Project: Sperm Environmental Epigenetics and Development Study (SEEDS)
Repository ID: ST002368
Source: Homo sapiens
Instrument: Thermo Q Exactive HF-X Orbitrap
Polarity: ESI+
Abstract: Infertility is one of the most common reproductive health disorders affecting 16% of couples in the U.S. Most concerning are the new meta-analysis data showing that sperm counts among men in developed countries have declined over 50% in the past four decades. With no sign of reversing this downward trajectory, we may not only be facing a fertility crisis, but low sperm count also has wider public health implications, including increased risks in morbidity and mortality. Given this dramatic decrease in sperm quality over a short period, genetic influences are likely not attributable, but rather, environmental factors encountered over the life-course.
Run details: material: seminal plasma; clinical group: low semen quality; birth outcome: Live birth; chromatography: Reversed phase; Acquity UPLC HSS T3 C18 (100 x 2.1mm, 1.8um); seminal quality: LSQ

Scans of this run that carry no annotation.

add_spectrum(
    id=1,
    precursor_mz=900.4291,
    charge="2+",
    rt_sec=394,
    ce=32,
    mass=np.array([136.0763, 209.1398, 237.1271, 352.1642, 384.1643, 402.1805, 590.3355, 768.3779, 842.4191, 891.4258, 891.9210, 900.4230, 1071.4827, 1299.5848]),
    ab=np.array([6, 9, 7, 4, 6, 16, 7, 6, 9, 6, 6, 100, 5, 7])
)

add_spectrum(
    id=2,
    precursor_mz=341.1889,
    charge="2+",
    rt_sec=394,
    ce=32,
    mass=np.array([84.0806, 87.0555, 88.0390, 95.0856, 99.0085, 156.0786, 252.1625, 261.6526, 270.6548, 271.1596, 279.6601, 293.6595, 302.6669, 567.3401]),
    ab=np.array([30, 86, 42, 44, 30, 36, 31, 100, 88, 30, 48, 39, 72, 38])
)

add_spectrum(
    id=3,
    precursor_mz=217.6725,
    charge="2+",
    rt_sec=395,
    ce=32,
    mass=np.array([84.9601, 99.0806, 160.0927, 160.9163, 174.9331, 185.0035, 186.9698, 189.0232, 200.1534, 202.9634, 203.0158, 209.1595, 209.6611, 377.2781]),
    ab=np.array([16, 56, 15, 12, 15, 25, 28, 38, 12, 54, 46, 100, 23, 13])
)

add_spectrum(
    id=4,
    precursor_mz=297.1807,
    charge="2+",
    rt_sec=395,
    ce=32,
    mass=np.array([73.0469, 81.0698, 87.0553, 226.6487, 227.1512, 235.6537, 258.6579, 265.0204, 267.0008, 281.0515, 283.0307, 299.0618, 300.0619, 479.3124]),
    ab=np.array([3, 3, 4, 11, 3, 3, 5, 7, 3, 22, 18, 100, 7, 4])
)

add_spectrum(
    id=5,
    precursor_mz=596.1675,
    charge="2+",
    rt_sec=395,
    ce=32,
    mass=np.array([84.0446, 84.0807, 86.0965, 101.0714, 110.0717, 120.0810, 126.0557, 129.1023, 136.0758, 138.0553, 147.0762, 201.1241, 596.1620, 1169.3470]),
    ab=np.array([97, 24, 73, 40, 92, 19, 18, 31, 60, 18, 21, 29, 100, 25])
)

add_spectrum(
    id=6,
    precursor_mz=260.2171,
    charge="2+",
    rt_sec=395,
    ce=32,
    mass=np.array([58.0652, 84.0810, 112.1124, 168.9245, 183.9129, 185.9269, 201.6593, 202.1614, 203.9393, 210.1728, 213.9602, 227.9358, 251.7040, 252.2057]),
    ab=np.array([30, 34, 56, 24, 30, 25, 100, 17, 26, 36, 29, 28, 87, 26])
)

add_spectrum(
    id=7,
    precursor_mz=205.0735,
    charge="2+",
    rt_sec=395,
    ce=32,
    mass=np.array([84.0443, 84.9599, 127.9552, 144.9939, 145.9666, 149.0235, 159.9450, 163.9777, 172.9870, 176.9807, 177.9560, 187.0017, 190.9965, 191.9722]),
    ab=np.array([8, 8, 11, 6, 22, 12, 15, 7, 26, 5, 27, 10, 100, 33])
)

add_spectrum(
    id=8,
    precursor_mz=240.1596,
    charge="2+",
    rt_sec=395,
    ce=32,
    mass=np.array([84.0445, 84.0810, 129.0661, 129.0874, 181.9177, 195.0770, 199.9273, 200.1548, 212.1021, 223.0722, 226.0412, 227.0258, 229.0045, 231.1535]),
    ab=np.array([100, 4, 90, 6, 10, 16, 4, 4, 6, 8, 13, 7, 4, 4])
)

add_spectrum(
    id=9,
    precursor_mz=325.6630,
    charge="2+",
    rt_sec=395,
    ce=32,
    mass=np.array([84.0811, 86.0963, 116.0706, 119.0498, 129.1375, 137.0450, 155.5659, 156.0782, 165.0553, 284.6494, 293.6550, 307.6575, 314.2075, 316.6607]),
    ab=np.array([66, 29, 100, 19, 23, 89, 18, 19, 19, 50, 34, 48, 27, 38])
)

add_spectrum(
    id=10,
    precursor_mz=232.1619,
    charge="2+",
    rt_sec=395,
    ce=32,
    mass=np.array([60.0810, 85.0286, 143.0709, 173.0804, 174.1243, 183.9120, 199.9431, 201.0429, 201.9213, 203.9395, 213.9605, 214.1667, 217.9531, 223.1745]),
    ab=np.array([13, 100, 25, 31, 9, 77, 21, 10, 15, 10, 17, 13, 34, 10])
)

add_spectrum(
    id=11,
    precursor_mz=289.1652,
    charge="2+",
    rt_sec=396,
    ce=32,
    mass=np.array([70.0651, 81.0699, 84.0808, 95.0857, 114.1021, 175.1184, 242.9296, 249.1582, 257.1563, 258.1657, 271.1548, 271.6580, 280.1587, 280.6611]),
    ab=np.array([21, 12, 9, 13, 21, 14, 10, 12, 10, 22, 46, 13, 100, 23])
)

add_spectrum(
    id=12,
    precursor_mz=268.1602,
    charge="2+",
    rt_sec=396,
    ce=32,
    mass=np.array([55.0546, 110.0722, 118.0293, 126.9719, 213.1496, 213.6499, 222.1557, 222.6590, 245.1571, 245.6607, 268.1641, 479.1175]),
    ab=np.array([6, 14, 6, 7, 41, 8, 72, 16, 100, 24, 22, 8])
)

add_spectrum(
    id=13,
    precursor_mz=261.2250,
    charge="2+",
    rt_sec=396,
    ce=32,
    mass=np.array([58.0654, 84.0807, 112.1122, 202.1611, 202.6658, 210.6746, 211.1780, 224.1824, 252.2059, 252.7115, 253.2144, 261.2237, 393.3106, 464.3774]),
    ab=np.array([31, 36, 42, 34, 11, 14, 10, 9, 32, 100, 28, 79, 23, 10])
)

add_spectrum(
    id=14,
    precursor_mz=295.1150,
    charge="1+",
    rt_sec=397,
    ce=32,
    mass=np.array([150.0777, 295.1122]),
    ab=np.array([100, 6])
)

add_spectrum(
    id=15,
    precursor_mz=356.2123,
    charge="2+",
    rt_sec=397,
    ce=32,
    mass=np.array([56.0501, 74.0601, 84.0444, 185.0935, 203.1044, 231.0977, 338.2043, 347.2050, 356.2081, 436.3089, 481.3289, 482.3312, 610.3729, 611.3699]),
    ab=np.array([24, 100, 61, 17, 43, 16, 12, 13, 32, 22, 83, 14, 68, 21])
)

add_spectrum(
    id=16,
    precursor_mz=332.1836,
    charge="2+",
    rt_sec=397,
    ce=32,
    mass=np.array([84.0803, 110.0714, 248.1682, 258.1828, 271.1765, 280.1788, 281.1864, 294.1729, 303.1800, 303.6810, 312.1783, 322.6851, 323.1761, 323.6941]),
    ab=np.array([31, 35, 53, 38, 31, 91, 43, 33, 100, 35, 31, 28, 27, 33])
)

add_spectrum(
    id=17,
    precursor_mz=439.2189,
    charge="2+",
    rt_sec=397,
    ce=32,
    mass=np.array([70.0288, 72.0807, 84.0444, 84.0807, 88.0396, 101.0707, 110.0715, 129.1029, 133.0604, 156.0767, 244.0903, 297.1844, 315.1950, 421.6971]),
    ab=np.array([25, 40, 37, 43, 86, 22, 100, 32, 64, 28, 24, 23, 29, 21])
)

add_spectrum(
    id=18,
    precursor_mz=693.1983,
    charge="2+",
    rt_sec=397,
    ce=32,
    mass=np.array([110.0717, 120.0811, 129.1024, 136.0760, 319.1417, 647.5756, 647.8268, 648.0728, 652.3301, 688.3306, 688.5842, 688.8466, 1363.4117, 1364.4065]),
    ab=np.array([100, 56, 80, 17, 14, 18, 20, 15, 14, 20, 33, 18, 65, 30])
)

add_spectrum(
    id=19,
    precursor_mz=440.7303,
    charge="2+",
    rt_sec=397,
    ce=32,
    mass=np.array([72.0808, 84.0443, 84.0805, 86.0964, 110.0713, 112.1123, 129.1028, 156.0774, 227.1387, 266.1627, 284.1721, 418.7374, 419.2252, 582.3338]),
    ab=np.array([17, 18, 24, 27, 100, 33, 17, 18, 86, 14, 13, 48, 18, 19])
)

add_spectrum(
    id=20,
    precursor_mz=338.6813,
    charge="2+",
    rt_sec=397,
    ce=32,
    mass=np.array([84.0444, 85.0278, 110.0715, 130.0495, 165.6971, 204.6347, 219.8659, 287.1691, 287.6814, 310.1714, 310.6812, 315.5979, 338.6801, 372.7577]),
    ab=np.array([35, 29, 42, 24, 25, 35, 25, 100, 51, 55, 70, 32, 77, 24])
)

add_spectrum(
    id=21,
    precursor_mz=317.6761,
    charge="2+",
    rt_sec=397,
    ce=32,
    mass=np.array([84.0438, 110.0714, 156.0766, 159.2938, 199.1326, 213.0999, 221.1022, 249.0974, 249.6203, 267.1073, 297.1836, 299.6646, 301.1312, 315.1940]),
    ab=np.array([25, 100, 35, 23, 33, 29, 35, 57, 32, 44, 44, 43, 36, 63])
)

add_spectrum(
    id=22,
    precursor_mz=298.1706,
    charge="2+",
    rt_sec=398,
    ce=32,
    mass=np.array([81.0702, 95.0857, 114.1032, 227.1499, 258.1656, 271.1549, 280.1592, 280.6604, 281.0536, 282.0514, 284.0302, 289.1645, 300.0623, 301.0601]),
    ab=np.array([7, 10, 10, 7, 7, 17, 45, 13, 10, 19, 17, 25, 100, 15])
)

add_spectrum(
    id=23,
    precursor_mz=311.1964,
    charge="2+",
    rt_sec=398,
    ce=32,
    mass=np.array([69.0698, 110.0709, 255.6788, 256.1780, 260.0746, 264.6835, 265.1880, 278.6822, 279.1804, 287.6876, 288.1903, 288.6929, 296.9194, 301.6897]),
    ab=np.array([8, 23, 33, 10, 13, 28, 8, 30, 14, 100, 31, 9, 10, 17])
)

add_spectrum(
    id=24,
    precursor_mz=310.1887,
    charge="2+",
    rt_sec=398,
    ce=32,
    mass=np.array([69.0700, 110.0714, 255.1783, 255.6770, 264.1834, 264.6840, 278.1811, 278.6804, 287.1862, 287.6882, 301.1837, 301.6836, 310.1898, 350.2328]),
    ab=np.array([8, 21, 29, 12, 31, 10, 29, 12, 84, 28, 13, 4, 100, 4])
)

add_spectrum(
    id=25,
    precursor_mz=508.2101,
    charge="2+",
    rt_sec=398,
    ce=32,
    mass=np.array([74.0601, 84.0448, 84.0809, 86.0965, 110.0716, 120.0656, 129.1031, 130.0660, 141.1018, 156.0770, 156.1032, 201.1238, 253.0940, 787.2903]),
    ab=np.array([11, 12, 11, 28, 61, 29, 12, 14, 11, 10, 12, 100, 16, 15])
)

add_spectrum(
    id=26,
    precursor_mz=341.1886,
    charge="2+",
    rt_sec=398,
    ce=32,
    mass=np.array([84.0807, 87.0554, 95.0853, 99.0082, 261.6534, 262.1526, 270.6574, 279.6647, 293.6558, 294.1595, 302.6665, 303.1659, 313.0697, 567.3373]),
    ab=np.array([33, 71, 23, 36, 100, 33, 63, 33, 36, 22, 77, 22, 24, 29])
)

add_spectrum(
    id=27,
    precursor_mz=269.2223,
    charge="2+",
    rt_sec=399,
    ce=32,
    mass=np.array([52.9095, 84.9601, 99.0805, 112.1123, 121.0043, 123.0423, 129.1387, 181.0832, 199.1130, 203.2231, 217.1225, 426.3969, 471.5724]),
    ab=np.array([9, 12, 8, 58, 9, 47, 99, 100, 20, 45, 55, 10, 10])
)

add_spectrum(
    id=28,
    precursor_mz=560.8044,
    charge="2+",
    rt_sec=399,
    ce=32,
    mass=np.array([84.0446, 84.0808, 86.0967, 88.0393, 101.0709, 110.0716, 120.0806, 129.1021, 136.0760, 147.0765, 156.0766, 215.1406, 243.1385, 666.3129]),
    ab=np.array([35, 33, 53, 13, 13, 100, 14, 60, 34, 13, 13, 36, 29, 18])
)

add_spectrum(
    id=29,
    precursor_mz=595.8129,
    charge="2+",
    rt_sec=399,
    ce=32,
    mass=np.array([84.0446, 86.0967, 101.0709, 110.0717, 136.0759, 165.0549, 182.0815, 239.1505, 256.1779, 293.1131, 681.4002, 752.4351, 880.4922, 1169.3551]),
    ab=np.array([96, 49, 63, 90, 88, 45, 87, 83, 50, 78, 50, 44, 57, 100])
)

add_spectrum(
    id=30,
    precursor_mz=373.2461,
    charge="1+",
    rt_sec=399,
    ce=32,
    mass=np.array([73.9950, 84.0813, 110.0724, 255.0098, 286.7818, 337.2236, 355.2428]),
    ab=np.array([22, 22, 27, 25, 25, 26, 100])
)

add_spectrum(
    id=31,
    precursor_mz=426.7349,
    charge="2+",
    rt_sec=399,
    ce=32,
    mass=np.array([70.0652, 84.0809, 86.0965, 88.0385, 110.0712, 127.0868, 150.0773, 213.1250, 272.1528, 295.1180, 302.7984, 310.1719, 349.1806, 446.2441]),
    ab=np.array([100, 22, 26, 23, 45, 43, 81, 29, 33, 37, 26, 23, 31, 29])
)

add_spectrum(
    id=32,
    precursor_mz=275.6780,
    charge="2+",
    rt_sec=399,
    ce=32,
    mass=np.array([84.0809, 95.0855, 197.1317, 234.1490, 234.6539, 242.9301, 243.1487, 243.6566, 257.1503, 257.6670, 260.8988, 261.8991, 266.6722, 267.1730]),
    ab=np.array([97, 100, 45, 98, 37, 51, 66, 39, 41, 89, 74, 38, 46, 46])
)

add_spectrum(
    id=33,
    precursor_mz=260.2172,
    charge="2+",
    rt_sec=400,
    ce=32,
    mass=np.array([60.0810, 85.0285, 99.0805, 144.1020, 201.1122]),
    ab=np.array([10, 100, 5, 3, 25])
)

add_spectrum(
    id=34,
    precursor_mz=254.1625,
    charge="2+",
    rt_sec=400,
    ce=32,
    mass=np.array([70.0650, 72.0806, 81.0700, 99.0806, 114.1027, 158.1127, 167.1179, 187.1150, 214.1593, 236.1526, 245.1575, 254.1638, 288.1953, 347.2443]),
    ab=np.array([10, 10, 100, 65, 96, 12, 13, 10, 15, 39, 39, 20, 43, 34])
)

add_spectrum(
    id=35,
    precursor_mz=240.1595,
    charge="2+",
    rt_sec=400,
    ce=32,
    mass=np.array([81.0703, 84.0811, 99.0806, 165.1163, 181.9179, 200.1537, 200.6579, 222.1495, 222.6514, 225.9463, 226.0474, 227.0259, 229.0028, 231.1555]),
    ab=np.array([23, 29, 21, 16, 28, 60, 17, 100, 24, 14, 22, 15, 17, 31])
)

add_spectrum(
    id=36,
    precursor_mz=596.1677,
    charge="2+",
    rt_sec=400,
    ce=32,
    mass=np.array([84.0444, 84.0811, 86.0967, 101.0711, 110.0717, 120.0809, 129.1022, 136.0752, 182.0830, 239.1518, 420.2304, 596.1622, 1169.3556, 1170.3076]),
    ab=np.array([17, 7, 15, 9, 25, 8, 10, 14, 7, 9, 8, 100, 22, 13])
)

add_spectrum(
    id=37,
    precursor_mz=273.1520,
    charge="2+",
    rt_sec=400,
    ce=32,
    mass=np.array([81.0699, 99.0808, 110.0716, 156.0766, 195.0870, 202.8742, 202.9121, 213.1006, 218.8690, 220.8844, 230.9071, 240.8912, 258.9011, 315.1956]),
    ab=np.array([20, 14, 20, 24, 12, 10, 51, 15, 18, 14, 23, 18, 100, 13])
)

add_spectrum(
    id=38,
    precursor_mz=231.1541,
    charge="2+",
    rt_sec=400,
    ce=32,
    mass=np.array([81.0703, 84.0808, 84.9599, 144.1108, 166.1055, 170.9161, 173.1131, 183.9135, 185.0072, 198.9867, 200.1535, 203.0178, 217.0340, 222.1493]),
    ab=np.array([21, 51, 29, 29, 26, 20, 30, 31, 21, 24, 72, 28, 57, 100])
)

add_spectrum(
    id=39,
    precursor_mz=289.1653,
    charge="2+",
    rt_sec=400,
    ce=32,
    mass=np.array([70.0656, 81.0699, 114.1039, 240.1532, 242.9291, 249.1637, 257.1550, 257.6582, 266.1629, 271.1551, 271.6526, 280.1582, 280.6599, 289.1683]),
    ab=np.array([28, 31, 49, 29, 31, 42, 43, 27, 62, 61, 37, 100, 41, 75])
)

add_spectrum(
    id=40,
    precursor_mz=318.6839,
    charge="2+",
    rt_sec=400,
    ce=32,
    mass=np.array([84.0447, 110.0714, 156.0759, 218.8684, 221.1035, 249.0972, 252.1646, 267.1095, 289.2176, 291.6682, 292.1614, 300.6791, 309.6813, 318.6839]),
    ab=np.array([37, 100, 48, 32, 44, 53, 52, 37, 32, 67, 61, 69, 58, 49])
)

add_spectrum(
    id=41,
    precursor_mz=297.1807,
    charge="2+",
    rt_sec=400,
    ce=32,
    mass=np.array([73.0469, 81.0698, 84.0808, 225.0433, 226.6468, 258.6579, 265.0215, 266.9998, 281.0506, 283.0304, 299.0615, 300.0621]),
    ab=np.array([4, 2, 2, 2, 5, 3, 7, 3, 21, 17, 100, 8])
)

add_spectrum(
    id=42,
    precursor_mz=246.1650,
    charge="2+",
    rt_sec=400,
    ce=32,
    mass=np.array([85.0285, 114.1029, 165.9011, 168.9252, 183.9122, 185.9275, 199.9439, 201.9225, 203.9382, 213.9591, 215.1649, 217.9542, 231.9692, 237.1597]),
    ab=np.array([13, 5, 5, 10, 100, 13, 36, 23, 16, 40, 8, 48, 21, 14])
)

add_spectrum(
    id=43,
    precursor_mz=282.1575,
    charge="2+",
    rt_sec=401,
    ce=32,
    mass=np.array([107.0104, 223.0942, 300.0634]),
    ab=np.array([4, 100, 4])
)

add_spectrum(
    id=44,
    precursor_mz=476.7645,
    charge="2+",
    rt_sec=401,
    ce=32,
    mass=np.array([84.0445, 86.0965, 101.0714, 110.0714, 143.1179, 156.0770, 171.1128, 216.0989, 269.1606, 382.2475, 476.7654, 510.3044, 782.4036, 839.4412]),
    ab=np.array([5, 100, 9, 20, 9, 49, 21, 5, 12, 5, 20, 5, 7, 15])
)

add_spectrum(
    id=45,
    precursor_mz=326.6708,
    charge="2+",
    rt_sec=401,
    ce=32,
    mass=np.array([84.0805, 98.9835, 110.0708, 116.0702, 137.0464, 285.6599, 286.1577, 294.6624, 303.6646, 304.1671, 308.6691, 313.2076, 317.6714, 381.7567]),
    ab=np.array([22, 66, 36, 35, 100, 96, 29, 68, 27, 23, 26, 22, 37, 22])
)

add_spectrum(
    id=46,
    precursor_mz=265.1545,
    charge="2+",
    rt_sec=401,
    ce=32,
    mass=np.array([69.0700, 110.0714, 156.0765, 159.1177, 167.0920, 195.0865, 201.1285, 202.9853, 213.0981, 220.9970, 232.9979, 251.0081, 299.2007, 317.2117]),
    ab=np.array([12, 94, 78, 17, 15, 24, 18, 15, 100, 21, 14, 11, 12, 11])
)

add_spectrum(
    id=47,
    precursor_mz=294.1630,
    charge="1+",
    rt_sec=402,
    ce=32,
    mass=np.array([84.0808, 84.9592, 153.0413, 174.8994, 186.1395, 195.1440, 232.0286, 236.8796, 246.0442, 247.0518, 248.9002, 279.0245, 279.9204]),
    ab=np.array([10, 10, 33, 12, 7, 18, 12, 11, 100, 64, 25, 47, 13])
)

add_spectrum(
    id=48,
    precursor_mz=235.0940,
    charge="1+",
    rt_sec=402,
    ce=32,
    mass=np.array([56.9655, 72.9378, 84.9600, 93.0711, 107.1287, 110.0704, 145.0190, 163.0293, 189.0441, 202.9805, 207.0550, 220.9830, 221.9807, 235.0963]),
    ab=np.array([17, 17, 66, 23, 20, 19, 25, 21, 43, 18, 27, 35, 21, 100])
)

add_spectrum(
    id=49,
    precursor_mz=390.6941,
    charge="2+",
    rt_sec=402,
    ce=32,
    mass=np.array([84.0444, 84.0807, 86.0953, 110.0713, 114.1027, 116.0708, 149.0233, 154.2739, 167.0324, 231.1140, 288.1972, 302.7880, 347.2453, 385.2147]),
    ab=np.array([14, 16, 9, 35, 60, 16, 100, 8, 17, 11, 31, 9, 42, 10])
)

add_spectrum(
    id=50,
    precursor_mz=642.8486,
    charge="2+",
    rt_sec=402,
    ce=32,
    mass=np.array([101.0713, 110.0714, 129.1023, 136.0763, 156.0772, 201.1239, 229.1190, 343.1588, 414.2029, 636.0188, 636.3619, 636.6753, 760.3989, 775.4045]),
    ab=np.array([15, 100, 21, 12, 23, 48, 11, 8, 7, 9, 14, 9, 10, 8])
)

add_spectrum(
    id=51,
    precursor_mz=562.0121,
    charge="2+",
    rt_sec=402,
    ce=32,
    mass=np.array([84.0443, 84.0812, 86.0968, 101.0714, 110.0715, 126.0558, 129.1022, 136.0753, 156.0780, 182.0819, 209.1402, 517.3118, 562.0157, 641.8422]),
    ab=np.array([40, 15, 20, 14, 100, 15, 23, 28, 11, 11, 17, 16, 17, 11])
)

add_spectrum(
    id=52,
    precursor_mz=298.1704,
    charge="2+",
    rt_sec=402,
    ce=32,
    mass=np.array([70.0655, 81.0702, 114.1027, 227.1503, 271.1527, 280.1600, 280.6626, 281.0508, 282.0522, 284.0312, 289.1635, 289.6685, 300.0626, 301.0599]),
    ab=np.array([7, 7, 7, 6, 11, 36, 11, 11, 16, 17, 23, 8, 100, 12])
)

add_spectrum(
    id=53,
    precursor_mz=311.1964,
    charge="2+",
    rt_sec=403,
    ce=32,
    mass=np.array([110.0715, 219.1488, 247.1810, 256.1860, 256.6860, 265.1910, 265.6909, 279.1887, 279.6876, 288.1937, 288.6952, 302.1907, 302.6937, 311.1972]),
    ab=np.array([15, 4, 10, 32, 12, 33, 10, 24, 10, 80, 27, 12, 4, 100])
)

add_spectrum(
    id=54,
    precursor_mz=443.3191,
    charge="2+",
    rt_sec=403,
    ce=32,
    mass=np.array([72.0811, 81.0703, 84.0808, 99.0806, 110.0718, 112.1122, 129.1021, 129.1384, 268.2164, 297.1868, 315.1955, 434.3093, 517.4133, 535.4230]),
    ab=np.array([24, 52, 58, 36, 40, 70, 28, 29, 41, 35, 53, 29, 34, 100])
)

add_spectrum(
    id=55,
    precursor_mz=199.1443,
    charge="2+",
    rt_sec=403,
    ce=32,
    mass=np.array([74.0966, 100.0758, 104.9487, 106.9639, 134.9591, 144.9988, 152.9694, 157.0191, 159.0141, 166.9569, 168.9753, 181.1190, 184.9694, 199.1444]),
    ab=np.array([58, 27, 37, 70, 48, 17, 100, 18, 16, 23, 25, 29, 97, 30])
)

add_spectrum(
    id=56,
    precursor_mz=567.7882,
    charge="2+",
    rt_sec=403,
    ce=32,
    mass=np.array([84.0444, 84.0809, 86.0967, 110.0718, 129.1026, 130.0860, 367.2597, 460.3008, 478.3216, 479.3081, 505.3187, 510.2775, 522.3055, 523.3372]),
    ab=np.array([38, 81, 36, 83, 30, 29, 69, 52, 54, 30, 24, 44, 60, 100])
)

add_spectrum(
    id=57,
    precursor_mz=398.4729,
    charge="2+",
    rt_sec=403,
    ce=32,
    mass=np.array([79.3023, 80.6164, 84.0813, 86.0959, 88.0396, 110.0711, 129.1035, 156.0773, 201.1227, 208.5269, 302.8062, 449.5948]),
    ab=np.array([19, 17, 35, 36, 27, 100, 26, 38, 80, 19, 36, 22])
)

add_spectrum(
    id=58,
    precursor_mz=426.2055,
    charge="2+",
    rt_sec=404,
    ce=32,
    mass=np.array([60.0442, 70.0649, 72.0803, 74.0598, 84.0443, 84.0804, 86.0963, 102.0546, 110.0714, 129.1019, 243.1147, 297.1841, 315.1969, 483.1799]),
    ab=np.array([12, 9, 12, 11, 58, 30, 15, 20, 100, 31, 10, 18, 25, 33])
)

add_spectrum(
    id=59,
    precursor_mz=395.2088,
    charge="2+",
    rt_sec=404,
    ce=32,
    mass=np.array([72.0818, 75.9016, 84.0446, 86.0962, 110.0708, 119.8509, 143.4359]),
    ab=np.array([66, 39, 67, 47, 100, 42, 47])
)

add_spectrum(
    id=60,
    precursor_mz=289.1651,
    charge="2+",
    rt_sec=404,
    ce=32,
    mass=np.array([70.0654, 81.0704, 99.0811, 114.1028, 226.1572, 240.1542, 240.6557, 248.1538, 249.1602, 249.6634, 262.1509, 271.1544, 271.6584, 280.1666]),
    ab=np.array([24, 20, 15, 31, 43, 100, 34, 20, 61, 16, 41, 51, 17, 19])
)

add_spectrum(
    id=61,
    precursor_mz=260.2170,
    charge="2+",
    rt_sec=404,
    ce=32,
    mass=np.array([58.0658, 60.0812, 84.0808, 85.0285, 99.0804, 112.1123, 144.1021, 183.9121, 201.1121, 201.6599, 202.1599, 210.1731, 213.9598, 251.7045]),
    ab=np.array([3, 9, 3, 100, 5, 6, 4, 2, 27, 11, 2, 5, 2, 8])
)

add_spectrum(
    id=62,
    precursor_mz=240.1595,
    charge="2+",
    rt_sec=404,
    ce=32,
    mass=np.array([81.0700, 84.0808, 99.0806, 144.1103, 181.9177, 194.1176, 199.1466, 200.1542, 209.1594, 222.1502, 222.6515, 226.0489, 229.0031, 231.1551]),
    ab=np.array([23, 28, 13, 14, 23, 52, 19, 68, 15, 100, 27, 22, 15, 33])
)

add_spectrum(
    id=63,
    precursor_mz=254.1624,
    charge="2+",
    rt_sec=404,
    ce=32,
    mass=np.array([81.0700, 99.0806, 110.0707, 114.1028, 156.0768, 214.1576, 223.1634, 236.1522, 236.6530, 237.5980, 245.1572, 246.6049, 288.1968, 347.2469]),
    ab=np.array([100, 60, 25, 92, 32, 41, 30, 93, 26, 46, 54, 57, 36, 23])
)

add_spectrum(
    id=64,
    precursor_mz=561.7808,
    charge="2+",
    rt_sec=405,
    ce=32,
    mass=np.array([84.0444, 84.0809, 86.0965, 110.0715, 120.0807, 129.1023, 136.0758, 156.0770, 212.1410, 240.1347, 532.2739, 561.7744, 669.3356, 883.4305]),
    ab=np.array([40, 23, 14, 100, 25, 32, 36, 28, 34, 23, 14, 62, 14, 17])
)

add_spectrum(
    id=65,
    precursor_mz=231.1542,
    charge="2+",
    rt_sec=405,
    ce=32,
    mass=np.array([81.0695, 84.0810, 84.9594, 144.1101, 166.1046, 170.9139, 174.9016, 183.9123, 188.9248, 198.9821, 199.0222, 200.1540, 217.0384, 222.1495]),
    ab=np.array([24, 51, 31, 33, 35, 26, 24, 43, 26, 23, 45, 79, 57, 100])
)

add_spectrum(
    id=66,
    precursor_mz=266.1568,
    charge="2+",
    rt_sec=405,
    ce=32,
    mass=np.array([55.0545, 67.0542, 84.0808, 95.0855, 219.8951, 234.1488, 234.6504, 237.9084, 243.1545, 243.6559, 251.9220, 302.7860, 391.2243, 437.2216]),
    ab=np.array([15, 20, 39, 89, 17, 100, 24, 26, 81, 19, 12, 11, 15, 13])
)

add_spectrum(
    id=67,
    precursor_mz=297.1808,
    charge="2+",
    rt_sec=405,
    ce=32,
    mass=np.array([73.0467, 87.0552, 225.0431, 226.6489, 265.0201, 267.0020, 281.0513, 283.0304, 285.0463, 299.0616, 300.0622]),
    ab=np.array([4, 2, 2, 3, 6, 3, 22, 18, 2, 100, 7])
)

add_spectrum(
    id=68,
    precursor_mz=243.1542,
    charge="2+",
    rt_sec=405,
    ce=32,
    mass=np.array([84.0804, 84.9599, 86.0964, 95.0855, 104.1069, 110.0717, 184.9119, 196.9201, 197.1304, 214.9316, 220.8830, 228.9462, 229.0041, 234.1483]),
    ab=np.array([60, 41, 32, 100, 76, 62, 48, 36, 39, 37, 47, 35, 88, 50])
)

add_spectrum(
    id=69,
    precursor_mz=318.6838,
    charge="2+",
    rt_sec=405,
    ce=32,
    mass=np.array([84.0811, 110.0715, 112.1116, 156.0772, 202.8755, 218.8693, 220.8847, 256.1169, 267.1091, 292.1631, 309.6792, 310.1810, 318.6840, 322.9551]),
    ab=np.array([22, 67, 20, 50, 25, 53, 40, 45, 20, 25, 92, 35, 100, 28])
)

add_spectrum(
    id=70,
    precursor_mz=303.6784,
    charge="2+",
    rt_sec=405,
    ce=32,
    mass=np.array([81.0694, 84.0810, 85.0293, 110.0715, 249.1582, 263.1357, 272.1480, 280.1628, 280.6723, 285.6324, 288.9347, 294.1370, 297.1931, 303.6768]),
    ab=np.array([39, 70, 38, 100, 62, 44, 47, 35, 89, 39, 35, 44, 54, 77])
)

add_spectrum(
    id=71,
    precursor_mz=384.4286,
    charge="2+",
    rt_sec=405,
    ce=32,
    mass=np.array([72.0808, 81.0699, 202.8730, 203.8788, 208.8834, 218.8674, 220.8837, 294.9583, 304.9405, 308.9348, 322.9501, 368.4171, 368.9152, 467.9073]),
    ab=np.array([15, 19, 19, 18, 14, 20, 19, 22, 21, 16, 27, 100, 43, 22])
)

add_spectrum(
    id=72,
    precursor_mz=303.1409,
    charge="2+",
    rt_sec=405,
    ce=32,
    mass=np.array([84.0806, 249.1620, 250.1292, 260.9344, 266.1410, 270.9185, 272.1451, 274.1615, 280.6758, 285.1293, 288.9271, 294.1358, 303.1430, 322.9465]),
    ab=np.array([53, 51, 42, 35, 39, 55, 71, 36, 38, 53, 64, 47, 100, 34])
)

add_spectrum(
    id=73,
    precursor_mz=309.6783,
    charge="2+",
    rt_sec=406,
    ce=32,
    mass=np.array([84.0445, 85.0280, 110.0714, 130.0499, 156.0775, 204.6357, 205.1373, 227.6384, 246.1554, 286.6755, 287.1772, 300.1569, 309.6787, 334.2371]),
    ab=np.array([28, 10, 44, 60, 26, 37, 12, 17, 16, 58, 23, 13, 100, 21])
)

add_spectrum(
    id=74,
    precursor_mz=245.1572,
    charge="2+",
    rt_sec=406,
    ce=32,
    mass=np.array([70.0652, 113.0347, 114.1034, 120.0809, 158.1126, 180.1057, 183.9133, 199.9451, 213.9599, 214.1581, 217.9542, 218.8684, 236.1518, 236.6531]),
    ab=np.array([56, 56, 30, 40, 28, 29, 86, 32, 34, 34, 47, 28, 100, 28])
)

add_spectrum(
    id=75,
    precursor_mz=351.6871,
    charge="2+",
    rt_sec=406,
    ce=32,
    mass=np.array([72.0811, 84.0448, 86.0962, 88.0401, 110.0720, 133.0611, 202.8743, 218.8683, 259.0956, 306.1988, 336.9297, 346.1905, 372.1773, 410.8784]),
    ab=np.array([96, 43, 48, 30, 78, 100, 26, 56, 42, 25, 41, 68, 35, 27])
)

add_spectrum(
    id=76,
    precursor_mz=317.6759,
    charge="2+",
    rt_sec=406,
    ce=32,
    mass=np.array([84.0448, 110.0718, 141.0551, 156.0775, 221.1042, 249.0999, 256.1184, 267.1096, 289.1812, 290.6548, 291.1540, 299.2010, 299.6701, 315.1971]),
    ab=np.array([42, 87, 33, 100, 61, 81, 56, 92, 44, 45, 47, 49, 42, 67])
)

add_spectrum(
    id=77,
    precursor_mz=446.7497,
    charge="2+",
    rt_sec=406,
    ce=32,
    mass=np.array([70.0653, 110.0715, 181.1139, 195.1136, 213.1233, 243.6391, 244.1416, 292.1656, 292.6673, 310.1752, 330.2174, 340.6916, 389.2190, 390.2268]),
    ab=np.array([100, 15, 22, 26, 35, 84, 16, 87, 23, 11, 24, 15, 51, 9])
)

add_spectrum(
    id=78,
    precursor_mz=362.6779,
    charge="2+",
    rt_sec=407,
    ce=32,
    mass=np.array([86.0965, 120.0809, 121.0842, 130.0500, 233.1642, 243.1340, 249.1234, 250.1265]),
    ab=np.array([18, 96, 6, 21, 3, 21, 100, 11])
)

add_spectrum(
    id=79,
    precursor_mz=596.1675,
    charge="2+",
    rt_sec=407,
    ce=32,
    mass=np.array([84.0444, 84.0808, 86.0968, 101.0711, 110.0715, 120.0814, 129.1021, 136.0760, 147.0772, 462.2984, 463.3034, 577.3237, 596.1632, 1169.3406]),
    ab=np.array([37, 22, 34, 16, 100, 23, 26, 44, 14, 37, 13, 11, 50, 14])
)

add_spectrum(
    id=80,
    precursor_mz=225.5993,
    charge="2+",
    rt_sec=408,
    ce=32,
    mass=np.array([84.9596, 86.0965, 144.9981, 183.0124, 187.5729, 196.5784, 197.0813, 207.0343, 209.0323, 210.9502, 211.0091, 211.0473, 228.0419, 229.0071]),
    ab=np.array([32, 25, 23, 45, 23, 87, 14, 37, 52, 27, 23, 21, 95, 100])
)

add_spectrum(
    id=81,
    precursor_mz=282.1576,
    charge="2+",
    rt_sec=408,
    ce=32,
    mass=np.array([110.0711, 156.0774, 167.0932, 195.0883, 213.0980, 217.1256, 225.0580, 253.8826, 264.1474, 272.6203, 285.0120, 297.1830, 300.0623, 315.1944]),
    ab=np.array([73, 86, 35, 50, 88, 15, 15, 32, 31, 41, 19, 54, 100, 43])
)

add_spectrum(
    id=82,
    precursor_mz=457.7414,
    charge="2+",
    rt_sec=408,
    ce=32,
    mass=np.array([70.0652, 86.0965, 88.0393, 110.0715, 141.1027, 156.1021, 201.1236, 202.1265, 229.1183, 253.0933, 349.1236, 457.7400, 482.1616, 686.2520]),
    ab=np.array([9, 26, 12, 35, 9, 13, 100, 8, 9, 14, 6, 10, 7, 18])
)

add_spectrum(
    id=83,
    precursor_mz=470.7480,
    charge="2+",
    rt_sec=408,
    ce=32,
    mass=np.array([74.0601, 84.0445, 84.0809, 86.0965, 101.0714, 102.0550, 110.0715, 129.1025, 187.1440, 195.0873, 251.1510, 299.2017, 317.2100, 444.5298]),
    ab=np.array([28, 43, 24, 16, 10, 11, 100, 16, 22, 10, 7, 8, 16, 8])
)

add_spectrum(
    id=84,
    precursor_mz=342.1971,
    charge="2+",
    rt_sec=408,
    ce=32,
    mass=np.array([84.0809, 86.0965, 87.0550, 110.0713, 123.0445, 147.0437, 156.0773, 165.0555, 201.1245, 216.4806, 262.6587, 290.1600, 290.6648, 313.1654]),
    ab=np.array([32, 43, 34, 72, 29, 33, 42, 31, 51, 28, 43, 100, 56, 90])
)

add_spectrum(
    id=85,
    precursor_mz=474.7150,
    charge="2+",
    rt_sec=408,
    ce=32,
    mass=np.array([84.0443, 84.0807, 86.0965, 110.0715, 120.0809, 129.1025, 201.1235, 213.0982, 231.1135, 249.1240, 310.1498, 457.2176, 556.9910, 557.3154]),
    ab=np.array([22, 26, 43, 100, 69, 33, 57, 40, 31, 16, 25, 17, 43, 34])
)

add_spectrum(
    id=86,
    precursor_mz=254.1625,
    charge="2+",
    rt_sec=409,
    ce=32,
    mass=np.array([81.0700, 99.0806, 114.1029, 158.1136, 167.1182, 187.1141, 214.1575, 223.1622, 236.1523, 236.6534, 245.1572, 245.6613, 288.1956, 347.2466]),
    ab=np.array([64, 41, 59, 18, 25, 14, 37, 30, 100, 20, 54, 14, 28, 22])
)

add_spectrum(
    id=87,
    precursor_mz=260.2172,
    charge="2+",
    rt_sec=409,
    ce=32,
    mass=np.array([58.0656, 84.0807, 85.0285, 86.0967, 112.1121, 120.0814, 201.1120, 201.6595, 202.1620, 210.1724, 219.1389, 251.7035, 252.2062, 291.2074]),
    ab=np.array([19, 23, 100, 10, 39, 16, 29, 83, 20, 35, 10, 48, 15, 13])
)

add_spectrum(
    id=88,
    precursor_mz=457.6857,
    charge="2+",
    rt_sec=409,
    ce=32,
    mass=np.array([86.0965, 88.0393, 110.0715, 141.1026, 156.1021, 183.1133, 201.1235, 202.1270, 229.1188, 253.0927, 349.1255, 367.1349, 482.1631, 686.2523]),
    ab=np.array([22, 10, 31, 8, 12, 6, 100, 6, 10, 14, 6, 5, 7, 20])
)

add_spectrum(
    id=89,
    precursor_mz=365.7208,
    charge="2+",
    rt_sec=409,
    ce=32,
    mass=np.array([72.0809, 84.0444, 84.0808, 86.0965, 102.0551, 129.0688, 129.1023, 148.0604, 197.1286, 215.1391, 242.1864, 247.1293, 375.2242, 488.3091]),
    ab=np.array([13, 20, 21, 65, 10, 17, 100, 17, 54, 16, 20, 19, 23, 17])
)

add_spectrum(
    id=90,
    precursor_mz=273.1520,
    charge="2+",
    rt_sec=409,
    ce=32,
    mass=np.array([110.0715, 122.0710, 156.0770, 167.0927, 178.0618, 195.0871, 213.0975, 255.1384, 258.9005, 263.6153, 264.1494, 264.6512, 297.1844, 315.1959]),
    ab=np.array([83, 14, 100, 28, 16, 43, 81, 10, 11, 16, 27, 10, 50, 33])
)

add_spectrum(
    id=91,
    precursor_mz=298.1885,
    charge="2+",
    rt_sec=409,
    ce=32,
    mass=np.array([81.0702, 87.0555, 88.0394, 227.6560, 228.1592, 250.6593, 281.0546, 282.0519, 284.0299, 298.1893, 300.0623, 301.0617, 417.3114, 481.3276]),
    ab=np.array([10, 13, 11, 24, 9, 10, 12, 21, 17, 10, 100, 16, 9, 11])
)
